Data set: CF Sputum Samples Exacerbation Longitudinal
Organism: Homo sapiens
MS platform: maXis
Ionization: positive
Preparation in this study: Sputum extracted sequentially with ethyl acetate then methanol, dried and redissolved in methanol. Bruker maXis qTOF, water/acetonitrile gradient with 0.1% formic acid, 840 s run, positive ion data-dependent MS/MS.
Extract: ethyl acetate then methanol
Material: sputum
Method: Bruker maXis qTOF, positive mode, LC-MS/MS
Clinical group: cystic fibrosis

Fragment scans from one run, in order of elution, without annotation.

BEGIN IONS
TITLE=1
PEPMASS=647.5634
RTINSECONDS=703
200.9565 207
226.9533 267
239.9658 252
242.9346 216
270.9836 238
282.3155 298
361.2776 207
375.9367 290
645.5491 401
647.5638 999
END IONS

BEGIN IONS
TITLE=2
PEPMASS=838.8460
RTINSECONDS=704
158.9650 141
226.9550 301
227.0693 153
270.9773 176
294.9378 417
362.9303 892
430.9202 999
495.2085 153
498.9061 301
566.9023 225
END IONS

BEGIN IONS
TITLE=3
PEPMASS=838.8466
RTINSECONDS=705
216.9229 110
226.9554 788
227.9518 154
265.9737 141
294.9411 157
362.9289 659
363.9328 283
430.9177 999
473.8926 105
566.8971 114
END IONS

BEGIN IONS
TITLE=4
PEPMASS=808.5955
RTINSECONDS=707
150.1297 999
184.0764 654
200.9578 280
226.9534 386
265.9652 487
336.9194 309
472.9081 422
749.5098 292
806.5540 374
808.5898 479
END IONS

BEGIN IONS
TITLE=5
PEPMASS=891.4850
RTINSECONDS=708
226.9557 999
294.9407 114
296.9528 105
362.9370 180
366.9014 110
570.8643 135
605.3200 105
609.0470 105
693.7723 120
886.7673 109
END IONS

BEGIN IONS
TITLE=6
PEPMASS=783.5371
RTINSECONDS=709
122.0999 157
184.0737 487
226.9526 365
364.3000 166
510.0300 174
598.5087 157
621.6406 189
645.5554 441
647.5621 999
648.5695 407
END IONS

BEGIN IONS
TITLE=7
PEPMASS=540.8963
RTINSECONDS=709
130.9682 198
135.0050 301
158.9663 304
200.9561 999
226.9487 258
270.9795 256
282.3147 267
378.9279 192
413.2723 169
538.5952 669
END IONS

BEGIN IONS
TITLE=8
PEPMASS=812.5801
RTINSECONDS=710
135.1042 173
150.1288 999
151.1309 126
184.0721 188
200.9514 114
265.9684 218
270.9808 133
336.9331 141
401.9462 142
406.9729 157
END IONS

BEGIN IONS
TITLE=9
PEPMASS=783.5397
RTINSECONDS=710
158.9654 721
226.9550 752
237.1042 220
511.4603 237
556.8339 224
598.5087 220
647.5620 999
648.5731 741
649.6039 213
780.5997 250
END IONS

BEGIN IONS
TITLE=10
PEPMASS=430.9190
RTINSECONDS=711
90.9748 119
137.0570 77
158.9659 999
159.9791 95
167.8982 73
197.0882 84
226.9560 332
294.9431 69
311.2820 67
429.3310 262
END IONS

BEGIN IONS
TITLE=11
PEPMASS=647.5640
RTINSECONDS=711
243.9438 61
265.9667 59
304.9687 60
319.1223 68
342.2942 60
363.2857 130
366.9143 60
545.2621 59
645.5525 79
647.5612 999
END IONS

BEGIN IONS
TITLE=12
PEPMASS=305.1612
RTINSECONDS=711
91.0573 999
182.1204 761
210.0374 729
212.0177 746
212.2410 825
213.2424 714
246.1338 999
290.1775 333
292.1743 840
303.1926 872
END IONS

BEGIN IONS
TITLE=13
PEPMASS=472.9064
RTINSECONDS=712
135.0057 999
158.9668 441
172.1201 176
197.0742 190
198.0869 158
200.9539 696
251.1075 176
265.9732 158
279.1344 179
433.3510 172
END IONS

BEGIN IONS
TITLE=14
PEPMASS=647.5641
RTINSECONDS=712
200.9522 162
226.9544 142
243.9437 150
294.9431 127
341.3131 175
363.2905 224
420.8807 103
574.8512 111
645.5584 205
647.5630 999
END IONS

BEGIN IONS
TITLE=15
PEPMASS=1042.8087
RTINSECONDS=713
226.9531 725
362.9316 444
413.2723 429
430.9200 644
498.9087 592
566.8921 459
634.8816 548
702.8721 999
703.8692 451
770.8685 918
END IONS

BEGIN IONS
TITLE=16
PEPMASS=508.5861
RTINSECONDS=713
170.9680 136
177.0081 149
270.9754 144
282.3188 131
371.1631 170
408.4758 141
441.3252 134
492.5592 149
505.3371 139
508.5915 999
END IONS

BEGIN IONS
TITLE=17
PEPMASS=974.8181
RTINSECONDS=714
158.9651 315
226.9565 999
312.0585 287
362.9322 512
430.9150 954
498.9075 422
499.9032 590
566.8858 594
634.8903 508
702.8809 332
END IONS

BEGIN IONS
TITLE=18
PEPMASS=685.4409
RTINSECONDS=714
158.9630 186
200.9796 195
226.9528 245
615.4889 242
616.5079 278
617.4938 326
619.5308 445
619.6672 200
620.5326 292
685.4440 999
END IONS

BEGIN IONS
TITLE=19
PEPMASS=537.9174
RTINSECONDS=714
129.9868 999
158.9662 587
197.9777 242
200.9532 971
240.9194 258
265.9716 496
268.9709 226
282.2978 238
337.2701 238
518.4059 238
END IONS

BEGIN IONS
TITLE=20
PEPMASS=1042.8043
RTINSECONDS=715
148.9420 233
158.9653 233
226.9572 405
352.9038 273
362.9345 309
430.9075 999
498.9084 237
619.5286 225
702.8679 297
838.8069 217
END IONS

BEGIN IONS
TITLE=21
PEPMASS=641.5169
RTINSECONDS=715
189.1475 162
201.0473 134
226.9542 302
271.0934 134
271.1196 124
283.2559 149
304.9764 143
309.1298 124
339.2920 209
641.5193 999
END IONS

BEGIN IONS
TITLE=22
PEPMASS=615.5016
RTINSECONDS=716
118.1195 211
158.9641 285
164.1416 181
200.9514 181
218.9177 211
226.9565 178
337.3030 225
348.9036 211
480.1169 181
615.4942 999
END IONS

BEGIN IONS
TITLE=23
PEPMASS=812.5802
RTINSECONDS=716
135.0022 173
150.1296 999
151.1331 143
184.0797 194
226.9580 266
265.9619 217
336.9327 142
404.9106 260
430.9226 253
809.5761 127
END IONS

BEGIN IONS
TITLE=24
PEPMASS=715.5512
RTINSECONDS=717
164.0040 67
184.0673 63
200.9552 84
301.2137 71
369.8862 62
378.9070 78
575.8823 70
647.5618 999
648.5661 320
649.5784 101
END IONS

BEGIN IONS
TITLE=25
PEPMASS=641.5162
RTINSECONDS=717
129.9907 333
150.1323 462
151.1311 432
226.9536 660
243.9449 358
301.2206 376
393.9581 339
639.3982 611
639.5867 345
641.5166 999
END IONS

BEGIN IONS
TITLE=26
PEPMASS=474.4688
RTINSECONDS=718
116.0549 448
135.0047 999
158.9638 488
195.0706 448
200.9516 967
261.1559 352
267.8721 431
301.9049 480
413.2237 464
474.4741 431
END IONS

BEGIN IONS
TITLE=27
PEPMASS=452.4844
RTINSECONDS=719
137.0570 99
158.9612 111
193.0827 94
200.9553 132
228.2325 231
251.1296 103
256.2775 115
302.1505 97
431.2655 95
452.4870 999
END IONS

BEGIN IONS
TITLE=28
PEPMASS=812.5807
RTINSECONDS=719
135.1060 147
146.9803 209
150.1296 999
226.9543 266
265.9724 144
336.9320 209
404.9210 292
430.9099 124
505.8542 148
810.6004 131
END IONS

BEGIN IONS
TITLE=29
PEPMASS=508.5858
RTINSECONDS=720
240.2896 65
242.2898 82
304.9868 68
321.2197 65
330.9080 74
361.2448 99
371.1663 138
433.1646 65
504.4362 91
508.5877 999
END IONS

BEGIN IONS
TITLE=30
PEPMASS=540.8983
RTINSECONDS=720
132.9939 183
135.0004 278
200.9525 999
270.9885 201
282.2820 322
282.3163 242
366.9067 171
520.5788 171
532.8696 195
538.5958 502
END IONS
